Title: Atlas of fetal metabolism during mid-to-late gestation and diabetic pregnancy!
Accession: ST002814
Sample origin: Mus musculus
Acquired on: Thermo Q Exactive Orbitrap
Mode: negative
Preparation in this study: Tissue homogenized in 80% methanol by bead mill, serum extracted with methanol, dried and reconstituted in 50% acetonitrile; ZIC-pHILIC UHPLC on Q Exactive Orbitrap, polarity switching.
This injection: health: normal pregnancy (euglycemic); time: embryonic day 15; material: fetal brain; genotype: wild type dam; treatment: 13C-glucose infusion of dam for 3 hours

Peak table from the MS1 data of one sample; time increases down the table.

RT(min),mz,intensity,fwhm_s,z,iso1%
2.89,215.046,2.4e4,166,-,-
2.89,272.018,2.2e4,112,-,-
2.89,160.096,1.9e4,51,-,-
2.89,204.033,1.8e4,45,-,-
2.89,266.010,1.6e4,90,-,-
2.89,208.934,1.5e4,54,-,-
2.89,277.119,1.5e4,38,-,-
2.89,209.090,1.1e4,29,-,-
2.94,290.029,2.7e4,102,-,-
2.94,210.043,2.2e4,32,-,-
2.94,140.977,2.1e4,93,-,-
2.94,195.043,2.0e4,38,-,-
2.94,182.948,1.9e4,77,-,-
2.94,255.047,1.8e4,35,-,-
2.94,230.139,1.8e4,42,-,-
2.94,168.998,1.3e4,26,-,-
2.94,278.114,1.3e4,42,-,-
2.94,107.933,1.2e4,29,-,-
2.94,416.947,1.1e4,19,-,-
2.99,192.032,9.0e4,42,1,13
2.99,217.118,6.3e4,45,-,-
2.99,290.062,5.3e4,29,-,-
2.99,255.088,3.4e4,42,-,-
2.99,281.089,2.6e4,32,-,-
2.99,397.172,2.5e4,16,-,-
2.99,152.045,2.2e4,38,-,-
2.99,166.060,1.9e4,51,-,-
2.99,186.149,1.6e4,45,-,-
2.99,119.070,1.6e4,19,-,-
2.99,89.050,1.4e4,32,-,-
2.99,288.057,1.1e4,29,-,-
3.05,227.066,1.1e5,29,1,14
3.05,133.990,6.3e4,29,-,-
3.05,219.000,4.1e4,35,-,-
3.05,263.043,3.2e4,22,-,-
3.05,167.045,2.1e4,54,-,-
3.05,284.088,1.7e4,35,-,-
3.05,447.133,1.1e4,13,-,-
3.10,162.022,2.1e5,35,1,9
3.10,182.898,9.2e4,32,-,-
3.10,252.087,7.6e4,48,1,15
3.10,158.045,7.0e4,42,-,-
3.10,197.962,2.8e4,19,-,-
3.10,165.998,2.2e4,29,-,-
3.10,136.998,1.8e4,19,-,-
3.10,314.135,1.8e4,48,-,-
3.10,450.152,1.4e4,13,-,-
3.10,236.173,1.2e4,86,-,-
3.15,217.003,1.3e5,38,-,-
3.15,243.134,4.2e4,102,-,-
3.15,111.007,3.4e4,54,-,-
3.15,149.045,3.2e4,35,-,-
3.15,220.935,3.0e4,112,-,-
3.15,184.894,2.9e4,73,-,-
3.15,704.391,2.9e4,26,-,-
3.15,255.097,2.1e4,42,-,-
3.15,103.012,1.8e4,64,-,-
3.15,103.027,1.6e4,32,-,-
3.21,446.177,6.8e4,29,1,22
3.21,261.043,6.5e4,38,-,-
3.21,218.139,4.5e4,26,-,-
3.21,222.076,3.3e4,45,-,-
3.21,136.990,2.8e4,45,-,-
3.21,310.115,2.4e4,38,-,-
3.21,436.113,2.3e4,29,-,-
3.26,163.070,1.6e5,42,1,12
3.26,254.079,5.6e4,35,-,-
3.26,223.075,5.5e4,42,-,-
3.26,186.039,5.1e4,32,-,-
3.26,218.190,4.9e4,16,-,-
3.26,218.069,4.6e4,19,-,-
3.26,162.067,3.7e4,45,-,-
3.26,215.103,3.4e4,54,-,-
3.26,259.014,3.3e4,45,-,-
3.26,166.080,2.4e4,51,-,-
3.26,381.133,1.7e4,19,-,-
3.26,103.066,1.6e4,39,-,-
3.31,456.234,4.2e4,35,-,-
3.31,379.171,3.3e4,29,-,-
3.31,256.077,2.2e4,29,-,-
3.37,163.017,6.3e4,29,-,-
3.37,218.136,5.0e4,35,-,-
3.37,218.016,4.7e4,35,-,-
3.37,215.066,3.9e4,42,-,-
3.37,207.086,3.2e4,29,-,-
3.37,182.045,2.6e4,35,-,-
3.37,151.011,2.2e4,26,-,-
3.37,382.181,1.8e4,19,-,-
3.37,195.032,1.4e4,19,-,-
3.37,392.119,1.3e4,22,-,-
3.37,71.048,1.2e4,19,-,-
3.37,112.016,1.0e4,13,-,-
3.37,154.013,1.0e4,16,-,-
3.42,322.076,1.1e5,45,-,-
3.42,400.053,9.8e4,35,1,16
3.42,90.017,4.9e4,38,-,-
3.42,179.034,4.6e4,29,-,-
3.42,146.081,4.3e4,48,-,-
3.42,309.112,4.3e4,48,-,-
3.42,257.077,3.4e4,29,-,-
3.42,173.956,2.4e4,86,-,-
3.42,256.058,2.4e4,39,-,-
3.42,445.199,2.3e4,32,-,-
3.42,219.100,2.1e4,45,-,-
3.42,237.054,1.8e4,32,-,-
3.42,86.023,1.7e4,109,-,-
3.42,320.894,1.3e4,74,-,-
3.42,136.006,1.1e4,19,-,-
3.42,206.949,1.1e4,23,-,-
3.42,288.057,1.0e4,19,-,-
3.47,240.084,2.0e5,42,1,10
3.47,87.007,1.8e5,38,1,12
3.47,212.001,1.6e5,19,-,-
3.47,132.011,1.0e5,32,-,-
3.47,429.190,8.5e4,39,1,18
3.47,184.967,5.5e4,128,-,-
3.47,218.114,4.7e4,48,-,-
3.47,262.066,4.7e4,39,-,-
3.47,218.111,3.7e4,32,-,-
3.47,451.172,2.9e4,42,-,-
3.47,459.195,2.4e4,32,-,-
3.47,399.057,2.3e4,32,-,-
3.47,344.145,1.9e4,67,-,-
3.47,166.060,1.9e4,38,-,-
3.47,411.089,1.9e4,61,-,-
3.47,470.045,1.7e4,16,-,-
3.47,174.953,1.6e4,80,-,-
3.47,244.099,1.3e4,35,-,-
3.47,334.026,1.3e4,19,-,-
3.47,280.902,1.2e4,38,-,-
3.47,160.024,1.1e4,42,-,-
3.47,107.049,1.1e4,26,-,-
3.47,201.087,1.1e4,45,-,-
3.47,259.920,1.0e4,29,-,-
3.53,198.953,7.5e4,172,-,-
3.53,258.920,5.8e4,159,-,-
3.53,218.187,5.4e4,35,-,-
3.53,298.913,4.1e4,115,-,-
3.53,321.080,3.0e4,39,-,-
3.53,440.139,1.7e4,16,-,-
3.53,236.004,1.6e4,58,-,-
3.53,225.087,1.2e4,54,-,-
3.53,323.109,1.1e4,19,-,-
3.58,144.029,6.1e4,45,-,-
3.58,180.040,6.1e4,42,-,-
3.58,409.182,5.8e4,32,1,25
3.58,276.931,5.3e4,156,-,-
3.58,256.093,4.2e4,38,-,-
3.58,243.080,3.0e4,45,-,-
3.58,221.029,2.7e4,38,-,-
3.58,202.071,2.3e4,77,-,-
3.58,182.946,1.9e4,42,-,-
3.58,297.916,1.1e4,58,-,-
3.58,358.879,1.1e4,29,-,-
3.64,183.028,9.8e4,29,-,-
3.64,180.032,6.4e4,45,-,-
3.69,408.114,9.5e4,26,-,-
3.69,88.039,6.9e4,51,-,-
3.69,120.995,4.2e4,29,-,-
3.69,185.026,3.6e4,234,-,-
3.69,133.060,2.2e4,35,-,-
3.69,184.953,2.1e4,26,-,-
3.69,212.053,1.9e4,35,-,-
3.69,95.004,1.9e4,90,-,-
3.69,275.934,1.7e4,64,-,-
3.69,401.159,1.4e4,16,-,-
3.69,194.939,1.1e4,35,-,-
3.69,104.999,1.1e4,23,-,-
3.69,143.011,1.1e4,19,-,-
3.74,166.073,5.7e4,16,-,-
3.74,110.974,4.9e4,22,-,-
3.74,400.091,4.4e4,48,-,-
3.74,298.105,2.4e4,61,-,-
3.74,184.952,2.4e4,128,-,-
3.74,430.095,2.0e4,19,-,-
3.74,407.110,1.9e4,19,-,-
3.74,174.055,1.8e4,29,-,-
3.74,378.010,1.6e4,16,-,-
3.74,416.099,1.5e4,16,-,-
3.74,412.192,1.4e4,26,-,-
3.74,422.073,1.2e4,22,-,-
3.80,182.899,9.7e4,29,-,-
3.80,79.956,8.7e4,74,-,-
3.80,192.078,7.4e4,45,-,-
3.80,165.960,6.7e4,38,-,-
3.80,166.041,6.2e4,16,-,-
3.80,182.974,5.9e4,140,-,-
3.80,218.019,3.6e4,26,-,-
3.80,370.954,3.0e4,39,-,-
3.80,166.029,3.0e4,26,-,-
3.80,184.989,2.7e4,19,-,-
3.80,355.024,2.4e4,22,-,-
3.80,193.027,2.3e4,29,-,-
3.80,182.976,2.1e4,115,-,-
3.80,380.082,1.8e4,29,-,-
3.80,94.969,1.8e4,115,-,-
3.80,306.026,1.7e4,22,-,-
3.80,122.023,1.7e4,48,-,-
3.80,355.060,1.5e4,19,-,-
3.80,161.081,1.3e4,38,-,-
